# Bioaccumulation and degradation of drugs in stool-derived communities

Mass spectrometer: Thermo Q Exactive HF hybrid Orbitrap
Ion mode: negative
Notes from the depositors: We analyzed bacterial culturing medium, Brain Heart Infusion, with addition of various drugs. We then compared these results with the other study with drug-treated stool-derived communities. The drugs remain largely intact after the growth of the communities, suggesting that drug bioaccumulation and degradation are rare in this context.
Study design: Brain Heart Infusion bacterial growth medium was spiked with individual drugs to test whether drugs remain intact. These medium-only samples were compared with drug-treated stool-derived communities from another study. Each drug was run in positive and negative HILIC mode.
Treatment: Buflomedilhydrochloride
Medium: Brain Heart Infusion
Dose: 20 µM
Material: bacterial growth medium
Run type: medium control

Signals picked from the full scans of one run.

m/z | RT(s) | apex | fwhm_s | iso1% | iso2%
160.841 | 20 | 1.4e6 | 1 | - | -
116.071 | 20 | 1.0e6 | 2 | 5 | -
299.919 | 20 | 8.7e5 | 1 | 12 | -
98.948 | 20 | 6.6e5 | 1 | - | -
248.922 | 20 | 4.6e5 | 1 | - | -
173.104 | 20 | 4.5e5 | 9 | 5 | -
164.836 | 20 | 4.3e5 | 1 | - | -
146.965 | 20 | 4.1e5 | 1 | - | -
145.098 | 20 | 3.4e5 | 1 | - | -
218.929 | 20 | 3.1e5 | 1 | - | -
88.040 | 20 | 3.0e5 | 1 | - | -
99.925 | 20 | 2.9e5 | 1 | - | -
134.046 | 20 | 2.8e5 | 2 | - | -
259.816 | 20 | 2.0e5 | 1 | - | -
117.928 | 20 | 1.9e5 | 2 | - | -
100.945 | 20 | 1.8e5 | 1 | - | -
221.903 | 20 | 1.8e5 | 3 | - | -
219.845 | 20 | 1.5e5 | 1 | - | -
265.148 | 20 | 1.5e5 | 1 | - | -
265.851 | 20 | 1.4e5 | 1 | - | -
187.941 | 21 | 8.6e5 | 3 | - | -
257.035 | 21 | 6.6e5 | 2 | - | -
173.926 | 21 | 4.5e5 | 3 | - | -
232.931 | 21 | 3.7e5 | 3 | 20 | -
362.876 | 21 | 2.4e5 | 3 | 24 | -
197.963 | 21 | 2.1e5 | 1 | - | -
229.937 | 21 | 2.1e5 | 3 | - | -
277.021 | 21 | 1.7e5 | 2 | - | -
129.936 | 21 | 1.5e5 | 3 | - | -
207.931 | 21 | 1.4e5 | 3 | - | -
131.090 | 21 | 1.4e5 | 2 | - | -
293.049 | 21 | 1.3e5 | 2 | - | -
102.956 | 21 | 1.3e5 | 4 | - | -
129.975 | 21 | 1.3e5 | 3 | - | -
172.867 | 21 | 1.3e5 | 3 | - | -
116.928 | 21 | 1.0e6 | 2 | - | -
144.923 | 21 | 4.3e5 | 5 | - | -
240.911 | 21 | 3.2e5 | 3 | - | -
231.033 | 21 | 3.1e5 | 2 | - | -
282.959 | 21 | 2.3e5 | 3 | - | -
140.985 | 21 | 1.9e5 | 3 | - | -
180.973 | 21 | 1.8e5 | 9 | - | -
203.002 | 21 | 5.2e5 | 2 | 12 | -
258.916 | 21 | 3.9e5 | 9 | - | -
135.970 | 21 | 2.7e5 | 3 | - | -
180.899 | 22 | 3.5e5 | 4 | - | -
188.986 | 22 | 1.9e5 | 3 | - | -
170.870 | 22 | 1.6e5 | 3 | - | -
182.896 | 22 | 1.3e5 | 3 | - | -
128.035 | 23 | 1.4e6 | 4 | - | -
220.147 | 23 | 4.6e5 | 2 | - | -
180.030 | 23 | 3.4e5 | 3 | - | -
233.154 | 23 | 3.3e5 | 3 | 24 | -
326.904 | 23 | 1.6e5 | 6 | - | -
365.216 | 23 | 4.9e5 | 2 | - | -
239.129 | 23 | 4.7e5 | 2 | - | -
381.211 | 23 | 3.3e5 | 2 | - | -
567.392 | 23 | 2.4e5 | 2 | - | -
223.134 | 23 | 1.6e5 | 2 | - | -
547.017 | 24 | 6.1e5 | 2 | - | -
549.015 | 24 | 3.2e5 | 2 | - | -
545.019 | 24 | 2.9e5 | 2 | - | -
119.034 | 24 | 2.5e5 | 3 | - | -
265.148 | 24 | 1.7e5 | 4 | - | -
395.244 | 24 | 1.3e5 | 2 | - | -
61.987 | 24 | 1.3e6 | 6 | - | -
403.307 | 24 | 1.1e6 | 2 | 24 | -
365.247 | 24 | 5.9e5 | 2 | 22 | 31
387.115 | 24 | 4.1e5 | 8 | - | -
104.034 | 24 | 3.9e5 | 6 | - | -
118.050 | 24 | 3.9e5 | 7 | - | -
179.056 | 24 | 3.9e5 | 12 | - | -
141.045 | 24 | 3.4e5 | 2 | - | -
695.566 | 24 | 2.8e5 | 2 | - | -
667.534 | 24 | 2.5e5 | 2 | - | -
470.198 | 24 | 1.6e5 | 2 | - | -
375.276 | 24 | 1.2e6 | 2 | 23 | -
260.060 | 24 | 2.8e5 | 2 | - | -
196.007 | 24 | 2.8e5 | 3 | - | -
186.056 | 24 | 2.7e5 | 2 | - | -
128.959 | 24 | 1.9e5 | 7 | - | -
141.001 | 25 | 1.2e6 | 1 | - | -
180.066 | 25 | 1.1e6 | 2 | - | -
293.176 | 25 | 9.3e5 | 2 | 17 | -
214.087 | 25 | 7.0e5 | 2 | - | -
228.103 | 25 | 6.6e5 | 1 | - | -
164.071 | 25 | 6.3e5 | 20 | - | -
194.118 | 25 | 5.5e5 | 2 | - | -
198.150 | 25 | 5.4e5 | 1 | - | -
166.087 | 25 | 4.7e5 | 1 | - | -
118.029 | 25 | 4.5e5 | 3 | - | -
126.904 | 25 | 4.2e5 | 3 | - | -
367.232 | 25 | 4.0e5 | 2 | - | -
309.171 | 25 | 3.1e5 | 1 | - | -
238.108 | 25 | 2.7e5 | 2 | - | -
253.145 | 25 | 2.7e5 | 2 | - | -
206.082 | 25 | 2.2e5 | 2 | - | -
287.033 | 25 | 2.1e5 | 4 | - | -
163.039 | 25 | 1.9e5 | 2 | - | -
323.014 | 25 | 1.7e5 | 28 | - | -
355.020 | 25 | 1.7e5 | 5 | - | -
164.035 | 25 | 1.4e6 | 2 | - | -
172.040 | 25 | 1.2e6 | 2 | - | -
123.008 | 25 | 1.2e6 | 2 | - | -
181.050 | 25 | 8.4e5 | 2 | - | -
223.020 | 25 | 7.9e5 | 2 | - | -
209.004 | 25 | 7.9e5 | 2 | - | -
241.010 | 25 | 7.3e5 | 2 | - | -
135.044 | 25 | 6.1e5 | 2 | - | -
459.280 | 25 | 6.0e5 | 2 | - | -
214.108 | 25 | 5.7e5 | 1 | - | -
299.161 | 25 | 5.5e5 | 2 | - | -
155.873 | 25 | 5.4e5 | 2 | - | -
313.177 | 25 | 5.3e5 | 1 | - | -
172.080 | 25 | 5.1e5 | 1 | - | -
184.134 | 25 | 4.7e5 | 2 | - | -
255.026 | 25 | 4.5e5 | 2 | - | -
173.093 | 25 | 4.4e5 | 2 | - | -
228.160 | 25 | 4.3e5 | 1 | - | -
273.017 | 25 | 4.1e5 | 3 | - | -
205.029 | 25 | 4.0e5 | 2 | - | -
109.029 | 25 | 3.8e5 | 3 | - | -
207.008 | 25 | 3.6e5 | 2 | - | -
157.871 | 25 | 3.5e5 | 2 | - | -
214.145 | 25 | 3.4e5 | 2 | - | -
260.097 | 25 | 3.3e5 | 1 | - | -
226.995 | 25 | 3.1e5 | 4 | - | -
237.035 | 25 | 3.1e5 | 2 | - | -
259.001 | 25 | 3.1e5 | 4 | - | -
178.050 | 25 | 3.0e5 | 2 | - | -
199.108 | 25 | 3.0e5 | 5 | - | -
333.018 | 25 | 2.9e5 | 2 | - | -
262.145 | 25 | 2.7e5 | 2 | - | -
251.015 | 25 | 2.6e5 | 2 | - | -
239.015 | 25 | 2.6e5 | 3 | - | -
315.028 | 25 | 2.5e5 | 3 | - | -
132.029 | 25 | 2.4e5 | 12 | - | -
283.021 | 25 | 2.3e5 | 3 | - | -
305.023 | 25 | 2.3e5 | 5 | - | -
173.023 | 25 | 2.2e5 | 2 | - | -
141.016 | 25 | 2.2e5 | 2 | - | -
236.999 | 25 | 2.1e5 | 2 | - | -
219.008 | 25 | 2.1e5 | 2 | - | -
248.961 | 25 | 2.1e5 | 2 | - | -
271.021 | 25 | 2.0e5 | 4 | - | -
145.007 | 25 | 2.0e5 | 2 | - | -
319.039 | 25 | 2.0e5 | 4 | - | -
171.007 | 25 | 1.9e5 | 3 | - | -
339.200 | 25 | 1.8e5 | 4 | - | -
192.066 | 25 | 1.8e5 | 3 | - | -
193.098 | 25 | 1.7e5 | 2 | - | -
267.010 | 25 | 1.7e5 | 2 | - | -
289.012 | 25 | 1.6e5 | 5 | - | -
297.037 | 25 | 1.6e5 | 3 | - | -
369.020 | 25 | 1.6e5 | 3 | - | -
303.028 | 25 | 1.6e5 | 4 | - | -
349.013 | 25 | 1.5e5 | 3 | - | -
262.109 | 25 | 1.5e5 | 2 | - | -
152.996 | 25 | 1.4e5 | 2 | - | -
235.020 | 25 | 1.4e5 | 2 | - | -
224.999 | 25 | 1.4e5 | 3 | - | -
253.031 | 25 | 1.4e5 | 2 | - | -
319.002 | 25 | 1.3e5 | 6 | - | -
351.009 | 25 | 1.3e5 | 4 | - | -
206.064 | 25 | 1.3e5 | 2 | - | -
144.991 | 26 | 1.2e6 | 2 | - | -
186.040 | 26 | 1.1e6 | 2 | - | -
191.019 | 26 | 1.1e6 | 2 | - | -
277.184 | 26 | 1.0e6 | 2 | 15 | -
176.997 | 26 | 9.4e5 | 2 | - | -
174.056 | 26 | 9.3e5 | 2 | - | -
217.018 | 26 | 8.8e5 | 2 | - | -
226.018 | 26 | 8.4e5 | 2 | - | -
135.970 | 26 | 8.4e5 | 2 | - | -
79.956 | 26 | 8.3e5 | 2 | - | -
235.926 | 26 | 8.3e5 | 2 | - | -
153.022 | 26 | 7.9e5 | 2 | - | -
291.200 | 26 | 7.5e5 | 2 | 13 | -
215.038 | 26 | 7.1e5 | 2 | - | -
428.186 | 26 | 5.9e5 | 2 | - | -
201.022 | 26 | 5.5e5 | 2 | - | -
172.991 | 26 | 5.2e5 | 2 | - | -
92.995 | 26 | 5.1e5 | 2 | - | -
128.996 | 26 | 4.8e5 | 2 | - | -
224.935 | 26 | 4.7e5 | 2 | - | -
153.019 | 26 | 4.6e5 | 2 | - | -
266.964 | 26 | 4.3e5 | 2 | - | -
305.216 | 26 | 4.2e5 | 2 | - | -
249.153 | 26 | 4.1e5 | 2 | - | -
325.185 | 26 | 4.0e5 | 2 | - | -
354.240 | 26 | 4.0e5 | 2 | - | -
96.969 | 26 | 4.0e5 | 7 | - | -
299.919 | 26 | 3.8e5 | 2 | - | -
249.985 | 26 | 3.8e5 | 2 | - | -
230.013 | 26 | 3.7e5 | 2 | - | -
311.169 | 26 | 3.2e5 | 3 | - | -
293.049 | 26 | 3.0e5 | 2 | - | -
212.002 | 26 | 2.7e5 | 2 | - | -
331.022 | 26 | 2.4e5 | 2 | - | -
188.002 | 26 | 2.3e5 | 2 | - | -
165.019 | 26 | 2.2e5 | 3 | - | -
188.071 | 26 | 2.2e5 | 2 | - | -
221.024 | 26 | 2.1e5 | 3 | - | -
281.026 | 26 | 2.1e5 | 2 | - | -
175.002 | 26 | 2.1e5 | 2 | - | -
301.012 | 26 | 2.0e5 | 4 | - | -
309.044 | 26 | 2.0e5 | 2 | - | -
269.006 | 26 | 1.8e5 | 3 | - | -
135.006 | 26 | 1.8e5 | 3 | - | -
249.018 | 26 | 1.8e5 | 8 | - | -
345.038 | 26 | 1.8e5 | 3 | - | -
176.071 | 26 | 1.7e5 | 1 | - | -
204.993 | 26 | 1.7e5 | 2 | - | -
313.032 | 26 | 1.7e5 | 2 | - | -
319.231 | 26 | 1.7e5 | 3 | - | -
299.016 | 26 | 1.6e5 | 3 | - | -
297.153 | 26 | 1.6e5 | 2 | - | -
241.119 | 26 | 1.6e5 | 2 | - | -
189.931 | 26 | 1.6e5 | 9 | - | -
162.982 | 26 | 1.5e5 | 29 | - | -
254.990 | 26 | 1.4e5 | 2 | - | -
202.051 | 26 | 1.4e5 | 3 | - | -
295.041 | 26 | 1.4e5 | 3 | - | -
142.996 | 26 | 1.4e5 | 4 | - | -
157.011 | 26 | 1.3e5 | 2 | - | -
413.026 | 26 | 1.3e5 | 3 | - | -
183.848 | 26 | 1.1e6 | 2 | - | -
336.859 | 26 | 8.8e5 | 2 | - | -
102.948 | 26 | 8.7e5 | 9 | - | -
185.845 | 26 | 7.5e5 | 2 | - | -
137.024 | 26 | 6.5e5 | 2 | - | -
210.867 | 26 | 4.4e5 | 1 | - | -
329.234 | 26 | 3.7e5 | 2 | - | -
144.943 | 26 | 2.8e5 | 9 | - | -
239.997 | 26 | 2.6e5 | 3 | - | -
247.120 | 26 | 1.6e5 | 3 | - | -
334.863 | 26 | 1.5e5 | 3 | - | -
87.924 | 26 | 1.5e5 | 10 | - | -
233.930 | 26 | 1.3e5 | 14 | - | -
181.098 | 27 | 1.3e6 | 6 | 9 | -
213.070 | 27 | 7.9e5 | 6 | - | -
128.948 | 27 | 7.1e5 | 2 | - | -
136.909 | 27 | 3.2e5 | 4 | - | -
386.841 | 27 | 2.3e5 | 3 | - | -
139.006 | 27 | 1.5e5 | 2 | - | -
349.867 | 27 | 1.5e5 | 9 | - | -
127.952 | 27 | 1.3e5 | 2 | - | -
187.861 | 27 | 1.2e6 | 3 | - | -
100.933 | 27 | 1.1e6 | 6 | - | -
130.943 | 27 | 8.7e5 | 3 | - | -
89.024 | 27 | 8.1e5 | 8 | - | -
189.858 | 27 | 7.8e5 | 3 | - | -
164.836 | 27 | 7.0e5 | 4 | - | -
255.822 | 27 | 5.5e5 | 2 | - | -
257.819 | 27 | 5.4e5 | 3 | - | -
180.899 | 27 | 4.7e5 | 3 | - | -
173.926 | 27 | 4.4e5 | 3 | - | -
170.870 | 27 | 2.4e5 | 4 | - | -
99.925 | 27 | 2.3e5 | 3 | - | -
256.130 | 27 | 2.1e5 | 2 | - | -
259.816 | 27 | 2.1e5 | 2 | - | -
362.876 | 27 | 1.9e5 | 4 | - | -
172.867 | 27 | 1.8e5 | 4 | - | -
214.880 | 27 | 1.6e5 | 2 | - | -
137.035 | 27 | 1.5e5 | 11 | - | -
119.975 | 27 | 1.5e5 | 2 | - | -
248.922 | 27 | 1.5e5 | 3 | - | -
315.833 | 27 | 1.4e5 | 2 | - | -
115.920 | 27 | 1.2e6 | 6 | - | -
123.008 | 27 | 6.9e5 | 3 | - | -
242.013 | 27 | 6.1e5 | 3 | - | -
232.931 | 27 | 3.4e5 | 14 | - | -
151.051 | 27 | 2.5e5 | 4 | - | -
129.019 | 27 | 2.1e5 | 5 | - | -
229.937 | 27 | 1.9e5 | 15 | - | -
116.920 | 27 | 1.8e5 | 3 | - | -
207.918 | 27 | 1.7e5 | 3 | - | -
182.896 | 27 | 1.6e5 | 3 | - | -
159.011 | 27 | 1.4e5 | 6 | - | -
277.062 | 27 | 1.4e5 | 2 | - | -
116.928 | 28 | 1.2e6 | 4 | - | -
94.994 | 28 | 1.2e6 | 4 | - | -
84.950 | 28 | 8.9e5 | 2 | - | -
215.033 | 28 | 4.5e5 | 4 | - | -
146.965 | 28 | 3.2e5 | 3 | - | -
225.061 | 28 | 2.4e5 | 11 | - | -
102.956 | 28 | 2.2e5 | 3 | - | -
128.959 | 28 | 1.7e5 | 3 | - | -
134.864 | 28 | 1.6e5 | 9 | - | -
119.946 | 28 | 1.4e5 | 3 | - | -
221.903 | 28 | 1.3e5 | 6 | - | -
231.089 | 28 | 1.2e6 | 5 | 12 | -
214.087 | 28 | 1.2e6 | 2 | 15 | -
193.090 | 28 | 9.0e5 | 2 | 11 | 7
222.113 | 28 | 4.4e5 | 2 | - | -
140.985 | 28 | 3.5e5 | 3 | - | -
240.911 | 28 | 3.2e5 | 3 | - | -
198.150 | 28 | 3.2e5 | 2 | - | -
256.192 | 28 | 2.0e5 | 2 | - | -
217.030 | 28 | 1.5e5 | 5 | - | -
148.043 | 28 | 1.5e5 | 10 | - | -
421.187 | 28 | 1.4e5 | 2 | - | -
208.098 | 29 | 1.1e6 | 2 | - | -
184.134 | 29 | 8.9e5 | 2 | - | -
172.080 | 29 | 8.8e5 | 2 | - | -
198.059 | 29 | 2.8e5 | 2 | - | -
152.071 | 29 | 2.2e5 | 2 | - | -
204.028 | 29 | 1.9e5 | 4 | - | -
377.086 | 29 | 1.6e5 | 4 | - | -
159.102 | 29 | 1.2e6 | 2 | - | -
138.055 | 29 | 1.1e6 | 2 | - | -
173.081 | 29 | 9.5e5 | 2 | - | -
313.177 | 29 | 9.5e5 | 2 | 16 | -
228.160 | 29 | 9.2e5 | 2 | - | -
276.124 | 29 | 7.3e5 | 2 | - | -
189.040 | 29 | 4.2e5 | 4 | - | -
262.109 | 29 | 3.7e5 | 2 | - | -
194.082 | 29 | 3.5e5 | 3 | 17 | -
112.040 | 29 | 3.4e5 | 2 | - | -
158.064 | 29 | 3.1e5 | 2 | - | -
170.118 | 29 | 3.0e5 | 2 | - | -
154.050 | 29 | 2.2e5 | 7 | - | -
256.098 | 29 | 2.2e5 | 2 | - | -
171.066 | 29 | 2.0e5 | 6 | - | -
274.109 | 29 | 1.6e5 | 2 | - | -
284.114 | 29 | 1.5e5 | 2 | - | -
226.108 | 30 | 7.2e5 | 3 | 14 | -
260.096 | 30 | 5.6e5 | 2 | - | -
115.039 | 30 | 4.9e5 | 3 | - | -
206.064 | 30 | 2.2e5 | 2 | - | -
285.071 | 30 | 2.0e5 | 2 | - | -
169.050 | 30 | 1.6e5 | 2 | - | -
325.176 | 30 | 1.6e5 | 2 | - | -
289.989 | 30 | 1.5e5 | 2 | - | -
352.225 | 30 | 1.4e5 | 2 | - | -
201.090 | 30 | 1.4e5 | 3 | - | -
369.167 | 30 | 1.3e5 | 2 | - | -
268.081 | 30 | 9.9e5 | 3 | 12 | -
214.145 | 30 | 9.2e5 | 2 | 11 | -
401.193 | 30 | 6.4e5 | 3 | 21 | -
341.021 | 30 | 4.7e5 | 3 | 21 | -
300.018 | 30 | 4.4e5 | 3 | - | -
283.076 | 30 | 3.7e5 | 2 | - | -
325.966 | 30 | 3.4e5 | 3 | - | -
128.107 | 30 | 3.3e5 | 4 | - | -
258.052 | 30 | 3.1e5 | 3 | - | -
423.175 | 30 | 2.5e5 | 2 | - | -
327.963 | 30 | 2.4e5 | 3 | - | -
186.040 | 30 | 2.2e5 | 2 | - | -
157.086 | 30 | 2.0e5 | 3 | - | -
380.157 | 30 | 2.0e5 | 2 | - | -
500.262 | 30 | 1.7e5 | 2 | - | -
336.068 | 30 | 1.4e5 | 2 | - | -
353.101 | 30 | 1.4e5 | 2 | - | -
266.140 | 30 | 1.3e5 | 3 | - | -
346.023 | 30 | 1.3e5 | 2 | - | -
212.093 | 30 | 4.2e5 | 5 | - | -
182.118 | 30 | 2.9e5 | 4 | - | -
130.032 | 30 | 2.8e5 | 4 | - | -
248.093 | 30 | 2.6e5 | 4 | - | -
139.039 | 30 | 1.3e5 | 4 | - | -
239.140 | 31 | 1.0e6 | 4 | 12 | -
262.145 | 31 | 7.6e5 | 3 | 16 | -
401.230 | 31 | 7.3e5 | 2 | - | -
145.086 | 31 | 4.7e5 | 3 | - | -
314.123 | 31 | 3.0e5 | 2 | - | -
239.997 | 31 | 2.5e5 | 2 | - | -
387.177 | 31 | 2.3e5 | 3 | - | -
248.129 | 31 | 2.0e5 | 3 | - | -
242.082 | 31 | 2.0e5 | 4 | - | -
347.161 | 31 | 1.6e5 | 3 | - | -
237.124 | 31 | 1.6e5 | 5 | - | -
107.049 | 31 | 1.1e6 | 3 | - | -
162.055 | 31 | 1.0e6 | 7 | - | -
172.061 | 31 | 1.0e6 | 2 | - | -
285.146 | 31 | 7.0e5 | 6 | 13 | -
153.022 | 31 | 4.7e5 | 2 | - | -
387.214 | 31 | 2.6e5 | 2 | - | -
268.117 | 31 | 2.2e5 | 3 | - | -
269.060 | 31 | 2.1e5 | 3 | - | -
236.106 | 31 | 1.7e5 | 3 | - | -
250.120 | 31 | 1.4e5 | 4 | - | -
435.214 | 31 | 1.3e5 | 2 | - | -
341.136 | 31 | 1.3e5 | 2 | - | -
210.113 | 31 | 1.3e5 | 8 | - | -
325.185 | 31 | 1.3e5 | 10 | - | -
343.049 | 32 | 1.0e6 | 2 | - | -
157.050 | 32 | 5.9e5 | 3 | - | -
194.996 | 32 | 3.5e5 | 3 | - | -
370.068 | 32 | 2.3e5 | 2 | - | -
256.119 | 32 | 2.1e5 | 3 | - | -
269.187 | 32 | 2.0e5 | 3 | - | -
246.117 | 32 | 1.8e5 | 2 | - | -
181.061 | 32 | 1.6e5 | 4 | - | -
201.113 | 32 | 1.4e5 | 3 | - | -
333.146 | 32 | 1.3e5 | 3 | - | -
187.097 | 32 | 1.3e6 | 2 | - | -
128.948 | 32 | 9.9e5 | 2 | - | -
214.072 | 32 | 3.5e5 | 7 | - | -
259.192 | 32 | 3.2e5 | 2 | - | -
